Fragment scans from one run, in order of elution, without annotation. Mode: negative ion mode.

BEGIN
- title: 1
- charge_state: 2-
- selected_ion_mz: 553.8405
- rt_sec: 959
Product m/z	Relative intensity
60.9501	48
60.9532	23
64.6050	22
99.9251	23
118.9427	57
144.9222	28
146.9374	24
158.9391	27
162.9332	100
174.8776	26
187.9421	37
202.9292	24
265.7735	21
280.8683	30
301.7093	56
345.3021	24
418.3073	20
545.3035	21
END

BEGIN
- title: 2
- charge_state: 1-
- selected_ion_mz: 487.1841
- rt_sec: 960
Product m/z	Relative intensity
53.9505	5
68.9820	4
73.0398	77
85.0396	5
118.0757	5
259.1069	100
301.7148	5
313.1138	7
446.9922	7
487.1844	62
END

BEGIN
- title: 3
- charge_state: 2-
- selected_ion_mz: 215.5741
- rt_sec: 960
Product m/z	Relative intensity
60.5916	4
116.9947	5
122.8925	4
125.8725	100
126.8799	5
127.8697	4
128.9951	7
157.8625	29
159.0423	6
166.9922	11
170.8708	3
182.8598	11
186.9995	3
194.9872	19
195.0056	5
197.1169	3
219.0694	6
219.0939	5
END

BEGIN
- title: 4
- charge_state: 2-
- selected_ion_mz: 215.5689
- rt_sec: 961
Product m/z	Relative intensity
60.7612	3
60.7642	6
116.9951	4
125.8724	100
126.8805	7
128.9955	6
137.5373	3
153.1286	3
157.8627	26
159.0434	5
166.9926	10
170.8717	3
171.1020	3
182.8592	11
194.9874	16
195.0053	4
197.1186	4
237.4854	3
END

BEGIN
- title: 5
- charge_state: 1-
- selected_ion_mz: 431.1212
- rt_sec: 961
Product m/z	Relative intensity
69.0429	4
143.0497	5
171.0567	4
173.0578	40
187.0976	5
199.0374	63
215.9344	34
215.9605	10
231.0094	5
231.0751	100
370.9953	5
390.9910	14
411.0042	21
427.9643	4
431.1217	16
END

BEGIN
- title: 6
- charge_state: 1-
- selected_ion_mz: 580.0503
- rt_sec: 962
Product m/z	Relative intensity
59.0836	1
60.9457	2
367.0363	9
491.0495	2
540.0374	1
559.0335	2
560.0439	2
580.0500	100
END

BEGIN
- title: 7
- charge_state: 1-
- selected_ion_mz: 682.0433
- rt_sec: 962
Product m/z	Relative intensity
67.0934	4
75.9255	3
92.9948	3
95.0324	4
110.8428	3
143.0106	21
144.9593	4
213.0145	37
219.0801	13
219.1062	7
229.0107	6
239.0128	10
342.7679	3
383.0328	4
453.0337	100
506.7162	3
650.0503	8
682.0419	45
END

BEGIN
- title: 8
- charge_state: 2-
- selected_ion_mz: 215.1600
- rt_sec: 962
Product m/z	Relative intensity
60.5916	4
60.9449	4
99.9250	4
116.9950	6
122.8936	4
125.8724	100
126.8806	7
128.9950	13
153.1272	5
157.8622	29
159.0421	6
166.9924	22
170.9453	4
182.8593	41
194.9872	30
195.0065	9
197.1186	6
219.0819	11
END

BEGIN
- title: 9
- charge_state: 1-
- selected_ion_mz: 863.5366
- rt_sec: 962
Product m/z	Relative intensity
137.1646	39
213.0132	54
219.0770	100
219.1033	66
220.2191	32
220.2436	31
303.3048	40
415.4704	42
END

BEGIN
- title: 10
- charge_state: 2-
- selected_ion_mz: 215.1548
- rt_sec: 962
Product m/z	Relative intensity
60.1769	4
60.5912	6
116.9951	5
122.8935	5
125.8724	100
126.8798	8
127.8697	6
128.9951	10
153.1280	5
157.8626	25
159.0417	7
166.9924	25
171.1017	7
182.8589	40
187.0000	4
194.9871	37
195.0061	9
219.0728	18
END

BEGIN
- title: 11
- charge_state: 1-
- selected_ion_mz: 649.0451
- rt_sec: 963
Product m/z	Relative intensity
60.0348	1
182.7825	1
184.2108	1
213.0143	3
218.9655	6
235.2959	1
307.0067	1
347.0109	2
367.0200	2
370.3275	1
387.0249	2
434.0281	1
435.0229	18
521.0161	1
559.0148	1
580.0502	3
629.0437	3
649.0461	100
END

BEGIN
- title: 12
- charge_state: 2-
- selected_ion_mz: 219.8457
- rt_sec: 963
Product m/z	Relative intensity
60.9444	1
129.8666	1
143.8989	1
158.8852	1
159.8933	1
160.8415	12
184.8763	2
201.8350	3
201.8803	1
202.8860	1
219.8455	100
END

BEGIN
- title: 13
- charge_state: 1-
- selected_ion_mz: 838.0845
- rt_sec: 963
Product m/z	Relative intensity
60.9467	88
252.9675	41
702.7059	60
702.8285	76
838.0894	100
END

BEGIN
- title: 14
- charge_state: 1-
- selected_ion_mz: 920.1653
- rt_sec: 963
Product m/z	Relative intensity
86.0792	70
119.8978	73
133.8563	74
157.1005	80
196.0166	77
219.8866	82
519.9926	83
637.1157	84
920.1660	100
END

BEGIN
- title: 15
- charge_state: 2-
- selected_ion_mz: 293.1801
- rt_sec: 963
Product m/z	Relative intensity
57.0750	1
60.6492	2
70.5565	1
96.9592	52
110.9197	1
116.1594	1
178.9913	1
182.6416	1
202.6949	1
217.4667	7
217.4922	2
233.0045	2
242.9877	2
244.9838	2
249.1503	1
252.9897	5
272.9967	6
293.1798	100
END

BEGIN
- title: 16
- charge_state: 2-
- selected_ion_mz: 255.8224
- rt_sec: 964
Product m/z	Relative intensity
219.8455	100
END

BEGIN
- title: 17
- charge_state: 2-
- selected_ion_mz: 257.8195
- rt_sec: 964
Product m/z	Relative intensity
219.8454	44
221.8424	100
257.8197	2
END

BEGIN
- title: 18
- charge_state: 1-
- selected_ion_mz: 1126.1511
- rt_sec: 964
Product m/z	Relative intensity
106.9843	37
133.9366	38
203.0496	39
218.7460	72
536.0043	41
625.0207	44
769.9067	52
820.3054	39
1126.1405	100
END

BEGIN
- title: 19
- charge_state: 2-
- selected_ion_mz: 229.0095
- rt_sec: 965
Product m/z	Relative intensity
60.5933	2
80.9158	24
92.9948	3
99.9249	6
100.9250	7
125.8724	4
142.9921	2
161.0022	2
167.1435	1
178.9930	2
188.9965	4
204.8839	3
209.0042	5
211.1331	2
219.0050	5
229.0099	100
246.8072	2
246.9325	2
END

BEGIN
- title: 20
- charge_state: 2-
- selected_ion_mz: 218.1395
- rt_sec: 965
Product m/z	Relative intensity
60.5932	6
76.1616	4
77.9327	4
91.4512	5
109.2856	5
127.8695	100
128.8778	8
132.9897	5
158.8457	10
159.8593	30
170.9876	8
174.9897	22
175.0385	7
178.9923	10
185.5799	4
198.9819	11
198.9994	11
END

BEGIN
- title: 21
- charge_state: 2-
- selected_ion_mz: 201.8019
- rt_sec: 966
Product m/z	Relative intensity
159.8933	14
164.8356	100
166.8327	31
201.8019	90
215.9235	3
END

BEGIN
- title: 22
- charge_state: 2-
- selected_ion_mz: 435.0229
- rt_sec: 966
Product m/z	Relative intensity
56.7455	1
88.3051	1
90.3534	1
94.3107	1
218.9838	2
259.9048	1
290.9855	1
322.2532	1
327.0063	2
347.0134	2
367.0209	1
374.9898	1
395.0065	1
415.0144	2
435.0234	100
END

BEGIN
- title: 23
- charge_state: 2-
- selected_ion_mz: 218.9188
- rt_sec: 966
Product m/z	Relative intensity
60.9445	20
61.9874	20
75.9778	10
129.8667	12
130.8874	14
132.9897	19
157.8855	11
159.8932	12
160.8421	98
170.9872	34
174.9897	100
175.0370	24
178.9922	40
184.8770	11
190.9928	28
198.9823	54
198.9994	45
201.8352	17
END

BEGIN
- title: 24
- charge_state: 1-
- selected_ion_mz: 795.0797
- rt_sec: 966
Product m/z	Relative intensity
218.9170	94
301.7059	31
776.2577	36
795.0768	100
END

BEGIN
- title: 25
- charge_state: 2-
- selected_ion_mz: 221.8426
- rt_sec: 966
Product m/z	Relative intensity
99.9246	1
115.9198	1
118.8989	1
121.0284	2
147.9012	1
154.9918	1
162.8385	17
176.8366	6
176.9040	1
177.0337	1
184.8762	1
186.8735	1
203.8315	2
203.8755	1
204.8838	1
218.9040	2
219.8449	1
221.8424	100
END

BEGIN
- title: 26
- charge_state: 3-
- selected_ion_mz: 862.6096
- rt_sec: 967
Product m/z	Relative intensity
377.9974	62
672.2549	71
702.2027	100
702.3228	85
1356.6697	64
END

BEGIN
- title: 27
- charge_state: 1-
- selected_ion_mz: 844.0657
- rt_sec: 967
Product m/z	Relative intensity
156.0903	79
294.0400	94
326.9927	100
337.7858	95
END

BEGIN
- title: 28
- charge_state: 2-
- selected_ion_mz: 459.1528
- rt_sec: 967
Product m/z	Relative intensity
60.9517	8
116.7937	2
245.0910	100
301.7088	9
398.9948	4
418.9827	3
453.1527	3
459.1527	24
END

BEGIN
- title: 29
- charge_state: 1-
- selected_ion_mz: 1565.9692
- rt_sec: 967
Product m/z	Relative intensity
112.3610	27
248.7242	26
322.9684	27
434.4933	26
510.4597	37
593.8678	32
710.4876	100
765.9666	30
1405.9529	41
END

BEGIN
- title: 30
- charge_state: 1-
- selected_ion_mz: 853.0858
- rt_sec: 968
Product m/z	Relative intensity
60.9461	26
183.7796	12
213.0144	22
407.6823	12
549.3722	10
701.5679	12
853.0828	100
END

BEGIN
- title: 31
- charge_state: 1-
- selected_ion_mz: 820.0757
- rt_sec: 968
Product m/z	Relative intensity
60.9490	23
94.0637	8
196.0719	7
215.0202	100
215.0466	19
278.0450	8
464.0438	8
551.7456	8
749.3968	8
820.0796	63
END

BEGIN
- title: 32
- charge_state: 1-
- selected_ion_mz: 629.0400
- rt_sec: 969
Product m/z	Relative intensity
60.9471	2
65.9896	1
169.9353	1
222.0261	1
233.9777	1
291.6874	1
388.8721	1
416.0331	1
609.0352	3
629.0396	100
END

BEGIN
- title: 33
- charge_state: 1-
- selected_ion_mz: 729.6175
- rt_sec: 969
Product m/z	Relative intensity
60.9424	100
68.0911	47
287.3228	56
401.2430	54
703.2088	49
END

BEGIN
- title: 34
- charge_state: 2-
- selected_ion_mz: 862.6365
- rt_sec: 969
Product m/z	Relative intensity
60.9402	48
60.9432	67
62.6799	35
97.2554	39
118.7891	38
126.5771	46
173.4547	39
179.6491	39
189.6716	36
213.0139	100
213.9855	35
347.5749	38
353.5584	38
390.3915	40
483.4259	39
526.2213	40
703.3166	70
756.8958	46
END

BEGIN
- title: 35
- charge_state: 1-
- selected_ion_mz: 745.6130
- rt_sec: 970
Product m/z	Relative intensity
70.0821	25
78.9580	31
120.0886	25
218.9792	64
219.0048	74
255.2330	29
281.2491	100
282.2534	59
294.1965	29
437.8391	25
457.3147	26
638.7815	24
END

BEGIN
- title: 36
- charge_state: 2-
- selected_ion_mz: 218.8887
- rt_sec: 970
Product m/z	Relative intensity
60.8795	10
129.8667	9
132.9899	15
154.9916	14
157.8836	10
158.8926	11
160.8414	58
170.9870	24
171.0047	9
174.9899	57
178.9920	27
190.9923	15
198.9818	29
199.0008	33
199.0179	11
201.8345	19
201.8802	10
215.2272	100
END

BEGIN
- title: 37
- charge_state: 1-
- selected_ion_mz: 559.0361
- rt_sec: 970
Product m/z	Relative intensity
124.8606	2
215.2069	7
215.2331	15
458.9949	2
499.0079	2
539.0289	2
559.0355	100
END

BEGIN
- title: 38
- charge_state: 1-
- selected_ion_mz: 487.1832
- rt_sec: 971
Product m/z	Relative intensity
73.0397	85
85.0398	9
173.0571	5
215.9565	58
248.1741	5
259.1067	100
294.0486	6
349.0099	6
386.9940	5
466.9851	5
487.1843	69
END

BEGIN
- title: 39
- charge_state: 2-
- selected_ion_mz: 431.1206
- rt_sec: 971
Product m/z	Relative intensity
60.5937	9
103.2335	7
125.0962	9
143.0495	8
162.8385	7
171.0559	7
173.0581	54
199.0375	90
213.9842	6
219.0875	17
231.0087	6
231.0750	100
301.6628	6
370.9870	8
390.9926	17
411.0036	29
412.0144	6
431.1210	16
END

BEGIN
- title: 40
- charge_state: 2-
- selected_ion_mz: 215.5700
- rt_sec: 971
Product m/z	Relative intensity
60.5939	3
63.3246	2
122.8938	2
125.8724	100
126.8801	8
128.9948	4
153.1271	4
157.8625	27
159.0428	5
166.9922	9
170.8703	3
182.8591	10
194.9874	12
195.0058	4
197.1172	3
219.0812	10
236.0526	2
236.1204	2
END

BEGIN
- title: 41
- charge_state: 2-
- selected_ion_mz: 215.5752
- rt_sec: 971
Product m/z	Relative intensity
60.5899	3
65.2109	2
106.7805	2
118.9711	3
125.8724	100
126.8801	6
128.9953	4
143.9391	2
153.1270	3
157.8626	26
159.0418	5
166.9922	8
170.8703	5
182.8590	11
194.9871	14
195.0063	6
197.1157	3
219.0775	5
END

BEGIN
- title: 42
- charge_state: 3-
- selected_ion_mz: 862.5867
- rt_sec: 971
Product m/z	Relative intensity
278.8547	34
301.7040	100
377.0364	43
702.3263	67
1428.2169	44
2162.4060	35
END

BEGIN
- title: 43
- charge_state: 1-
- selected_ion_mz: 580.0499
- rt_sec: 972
Product m/z	Relative intensity
60.8967	1
60.9468	1
87.9267	1
118.9731	1
144.1457	1
215.1123	1
215.1447	6
215.1790	1
215.2033	1
347.0307	1
367.0354	9
491.0479	2
559.0363	1
560.0447	2
580.0501	100
END

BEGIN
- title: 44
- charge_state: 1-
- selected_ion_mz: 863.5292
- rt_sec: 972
Product m/z	Relative intensity
196.8602	31
201.8846	30
213.0148	81
219.0819	100
545.6995	30
783.5250	30
END

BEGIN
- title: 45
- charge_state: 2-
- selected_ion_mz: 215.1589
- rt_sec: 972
Product m/z	Relative intensity
59.0129	3
60.9466	10
116.9953	3
122.8932	4
125.8724	100
126.8807	8
128.8651	3
128.9953	10
153.1282	6
157.8627	27
159.0420	4
166.9922	23
169.9608	4
170.8705	4
182.8594	35
194.9877	36
195.0063	7
197.1200	4
END

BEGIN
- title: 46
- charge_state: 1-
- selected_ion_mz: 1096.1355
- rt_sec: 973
Product m/z	Relative intensity
79.9903	12
210.2041	14
564.5697	13
650.1423	13
1096.1362	100
END

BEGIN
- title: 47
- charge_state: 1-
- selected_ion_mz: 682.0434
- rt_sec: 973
Product m/z	Relative intensity
54.0503	3
58.9756	3
60.9413	9
66.9863	3
67.8835	3
82.0048	3
143.0106	17
213.0145	37
229.0102	3
230.8050	4
239.0120	5
253.1924	4
263.2787	3
405.0183	3
453.0338	100
579.6614	3
650.0578	8
682.0435	51
END

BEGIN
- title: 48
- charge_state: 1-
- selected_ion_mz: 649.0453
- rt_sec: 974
Product m/z	Relative intensity
101.0207	1
213.0143	3
219.0789	2
219.1038	2
347.0102	2
387.0248	3
435.0227	20
521.0236	2
580.0480	2
629.0380	4
649.0459	100
END

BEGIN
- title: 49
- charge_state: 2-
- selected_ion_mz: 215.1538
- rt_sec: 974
Product m/z	Relative intensity
55.0180	4
60.9456	10
61.9877	4
103.7517	3
111.7883	3
116.9951	6
125.8724	100
128.9952	11
153.1276	7
157.8631	31
159.0423	5
164.9962	4
166.9921	18
182.8599	34
189.7722	3
194.9875	35
195.0066	6
197.1181	8
END

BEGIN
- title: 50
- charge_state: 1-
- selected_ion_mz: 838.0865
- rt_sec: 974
Product m/z	Relative intensity
73.9511	53
163.8884	52
283.2630	50
450.0181	51
517.1195	52
838.0872	100
END

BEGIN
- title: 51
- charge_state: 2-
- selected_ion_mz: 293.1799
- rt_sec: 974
Product m/z	Relative intensity
60.9458	3
92.9949	2
96.9592	51
182.4082	1
188.9947	1
220.6303	1
242.9881	1
249.1859	1
250.9431	1
252.9903	4
272.9980	6
293.1797	100
298.2526	1
END

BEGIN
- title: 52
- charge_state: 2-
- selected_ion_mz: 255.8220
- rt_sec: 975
Product m/z	Relative intensity
217.8495	2
219.8455	100
END

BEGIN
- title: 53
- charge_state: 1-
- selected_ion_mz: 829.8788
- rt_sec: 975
Product m/z	Relative intensity
79.8790	29
115.9097	34
218.9494	61
218.9725	53
420.0198	38
829.8768	100
END

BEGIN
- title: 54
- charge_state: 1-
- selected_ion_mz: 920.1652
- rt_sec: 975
Product m/z	Relative intensity
91.9221	27
147.0792	27
218.0909	100
218.1162	67
276.1393	29
472.3491	41
502.8704	30
692.9260	32
920.1639	62
END

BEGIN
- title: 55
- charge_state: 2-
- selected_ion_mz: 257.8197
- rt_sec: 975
Product m/z	Relative intensity
203.8315	2
218.1017	2
219.8454	43
221.8425	100
257.8201	3
END

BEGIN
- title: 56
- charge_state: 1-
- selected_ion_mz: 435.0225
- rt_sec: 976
Product m/z	Relative intensity
327.0056	2
347.0124	2
354.9802	1
367.0186	1
374.9892	1
395.0038	1
415.0226	2
419.7327	1
435.0232	100
END

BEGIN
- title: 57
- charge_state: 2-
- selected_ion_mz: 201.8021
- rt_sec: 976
Product m/z	Relative intensity
141.8676	2
159.8933	28
164.8357	100
166.8328	30
201.8019	82
219.8454	3
END

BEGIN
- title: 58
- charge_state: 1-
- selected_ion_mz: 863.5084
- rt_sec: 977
Product m/z	Relative intensity
62.9429	42
73.0848	63
84.0965	43
213.0149	100
310.6774	46
555.3701	53
600.0291	51
END

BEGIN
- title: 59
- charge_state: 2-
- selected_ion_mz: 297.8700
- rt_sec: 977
Product m/z	Relative intensity
60.9464	4
125.8725	2
134.8940	5
210.8928	2
219.8456	42
228.9039	4
242.9193	5
246.8692	18
260.8849	27
261.8929	100
297.8704	3
301.7071	5
END

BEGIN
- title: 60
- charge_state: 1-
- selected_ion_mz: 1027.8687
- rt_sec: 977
Product m/z	Relative intensity
170.0536	46
254.1676	51
271.2921	48
365.0079	53
391.6689	51
471.2333	67
659.8831	54
703.4423	100
703.5661	72
739.2714	54
END

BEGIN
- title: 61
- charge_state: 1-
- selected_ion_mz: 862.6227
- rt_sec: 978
Product m/z	Relative intensity
60.0587	41
90.9217	45
168.9071	43
213.0146	100
229.9149	42
301.7063	64
366.9015	46
377.1868	44
714.5464	56
762.8553	56
END

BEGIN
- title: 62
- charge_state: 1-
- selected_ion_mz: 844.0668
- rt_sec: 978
Product m/z	Relative intensity
60.9451	100
477.3196	33
505.7498	37
525.5356	40
702.3221	65
END

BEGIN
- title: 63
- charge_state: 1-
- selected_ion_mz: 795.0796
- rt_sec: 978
Product m/z	Relative intensity
83.9434	19
168.9918	19
218.9169	100
313.2813	23
335.3763	26
682.3557	22
795.0800	79
END

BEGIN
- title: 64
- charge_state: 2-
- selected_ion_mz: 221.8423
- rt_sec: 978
Product m/z	Relative intensity
99.9248	1
118.8987	2
121.0286	3
134.8933	1
145.8983	1
147.9016	1
161.8933	1
162.8386	24
162.8923	1
176.8366	5
176.9040	1
186.8732	1
202.8870	1
203.8316	2
203.8764	1
218.8992	3
219.8456	1
221.8425	100
END

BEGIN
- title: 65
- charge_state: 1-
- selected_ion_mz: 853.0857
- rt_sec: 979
Product m/z	Relative intensity
60.9500	15
77.9785	6
81.0743	6
104.9315	6
213.0150	12
215.0251	100
215.0509	10
235.7853	6
283.2896	8
291.3177	6
853.0923	67
END

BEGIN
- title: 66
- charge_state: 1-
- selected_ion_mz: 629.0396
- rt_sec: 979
Product m/z	Relative intensity
60.9448	3
60.9479	2
69.0560	1
102.8754	1
143.1705	1
215.8011	1
347.0091	2
448.9854	1
485.1517	1
609.0301	2
629.0396	100
END

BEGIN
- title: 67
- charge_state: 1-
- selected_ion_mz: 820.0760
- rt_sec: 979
Product m/z	Relative intensity
60.0776	14
60.9438	31
60.9469	22
299.7807	17
702.3903	22
702.5095	15
820.0760	100
END

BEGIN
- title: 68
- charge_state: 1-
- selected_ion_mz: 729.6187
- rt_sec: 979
Product m/z	Relative intensity
60.9496	38
60.9526	41
69.9524	24
80.0201	25
287.3603	28
301.7135	32
710.8754	100
END

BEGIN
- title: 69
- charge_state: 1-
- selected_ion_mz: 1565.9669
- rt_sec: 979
Product m/z	Relative intensity
120.4370	34
174.0395	32
175.3004	37
191.8330	32
238.5898	32
301.7122	100
319.8549	33
711.0829	79
740.2763	42
800.3121	34
1158.6080	41
END

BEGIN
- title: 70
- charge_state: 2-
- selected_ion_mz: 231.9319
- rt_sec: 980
Product m/z	Relative intensity
84.9377	23
99.9248	100
100.9328	36
113.9405	9
115.9198	64
116.9277	48
127.8695	35
129.9357	29
142.9435	32
143.9513	46
144.9231	24
147.9462	17
157.9307	12
159.8591	10
175.9413	96
186.9341	47
187.9414	60
218.9233	12
END

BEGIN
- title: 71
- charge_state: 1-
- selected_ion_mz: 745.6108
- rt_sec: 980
Product m/z	Relative intensity
78.9578	39
152.9959	45
281.2486	100
282.2537	54
376.4161	34
437.8057	40
551.7164	36
END

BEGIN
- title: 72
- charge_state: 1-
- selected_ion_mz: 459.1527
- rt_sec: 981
Product m/z	Relative intensity
60.9458	7
245.0909	100
260.8502	3
315.2708	3
459.1511	29
END

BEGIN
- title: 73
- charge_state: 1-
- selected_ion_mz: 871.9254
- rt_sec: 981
Product m/z	Relative intensity
60.9413	72
75.1029	45
78.9587	34
290.9332	37
702.4672	66
702.5938	63
871.9233	100
END

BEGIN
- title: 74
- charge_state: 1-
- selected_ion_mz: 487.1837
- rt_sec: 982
Product m/z	Relative intensity
56.9596	5
73.0397	65
85.0395	7
120.0239	5
137.8691	5
147.9424	5
173.0571	6
189.2255	5
215.9440	22
215.9702	29
255.0460	4
259.1068	100
340.9163	5
426.9863	6
487.1847	49
END

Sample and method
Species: Danio rerio
Mass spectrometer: Thermo Q Exactive HF-X Orbitrap
Preparation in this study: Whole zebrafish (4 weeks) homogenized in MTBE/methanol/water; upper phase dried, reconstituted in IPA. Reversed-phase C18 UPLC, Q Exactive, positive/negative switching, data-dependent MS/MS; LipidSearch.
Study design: Lipidomics of skeletal muscle from zebrafish lacking Tango2, a gene mutated in human episodic rhabdomyolysis, compared with wild-type siblings. The study asks how Tango2 deficiency alters glycerolipid composition at the basal state.
Genotype: wild type
Time: 4 weeks
Material: muscle
Method: reversed phase C18, positive/negative switching, lipidomics
Title: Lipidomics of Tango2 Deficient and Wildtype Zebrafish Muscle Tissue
